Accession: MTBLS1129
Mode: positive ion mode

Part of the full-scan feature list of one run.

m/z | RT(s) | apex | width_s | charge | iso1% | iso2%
196.312 | 463 | 2.5e3 | 46 | - | - | -
601.519 | 463 | 2.4e3 | 56 | - | - | -
339.288 | 463 | 1.3e4 | 3 | 1 | 21 | -
742.564 | 463 | 6.8e3 | 16 | 1 | 33 | -
457.349 | 463 | 5.3e3 | 4 | 1 | 31 | -
265.253 | 463 | 5.1e3 | 4 | 1 | 20 | -
445.336 | 463 | 3.7e3 | 26 | - | - | -
401.281 | 463 | 2.4e3 | 6 | - | - | -
199.188 | 463 | 6.4e3 | 115 | - | - | -
357.299 | 463 | 5.6e3 | 3 | - | - | -
413.266 | 464 | 9.5e3 | 14 | 1 | 23 | -
546.486 | 464 | 6.5e3 | 10 | 1 | 39 | -
308.293 | 464 | 6.6e3 | 3 | 1 | 19 | -
678.506 | 464 | 5.5e3 | 24 | - | - | -
716.545 | 464 | 3.4e3 | 4 | - | - | -
719.579 | 464 | 3.0e3 | 35 | - | - | -
415.234 | 464 | 5.0e3 | 3 | - | - | -
353.265 | 464 | 3.4e3 | 3 | - | - | -
399.257 | 464 | 2.8e3 | 23 | - | - | -
743.589 | 464 | 2.1e3 | 4 | - | - | -
271.151 | 465 | 2.4e3 | 5 | - | - | -
236.070 | 465 | 3.3e3 | 6 | - | - | -
672.521 | 465 | 2.6e3 | 2 | - | - | -
424.487 | 466 | 2.3e3 | 3 | - | - | -
271.158 | 466 | 2.3e3 | 3 | - | - | -
258.130 | 466 | 2.6e3 | 19 | - | - | -
284.910 | 466 | 3.0e3 | 21 | - | - | -
510.354 | 467 | 1.5e4 | 3 | 1 | 23 | -
361.234 | 468 | 1.2e4 | 27 | - | - | -
236.073 | 468 | 3.7e3 | 3 | - | - | -
516.383 | 468 | 2.9e3 | 10 | - | - | -
210.127 | 468 | 6.0e3 | 3 | 1 | 16 | -
281.212 | 468 | 2.3e3 | 2 | - | - | -
247.167 | 468 | 3.8e3 | 14 | - | - | -
559.131 | 468 | 2.7e3 | 2 | - | - | -
460.271 | 468 | 2.5e3 | 23 | - | - | -
574.386 | 468 | 1.2e4 | 3 | 1 | 32 | -
217.104 | 468 | 6.3e3 | 5 | - | - | -
104.106 | 468 | 6.1e3 | 8 | - | - | -
584.473 | 468 | 3.9e3 | 3 | 1 | 31 | -
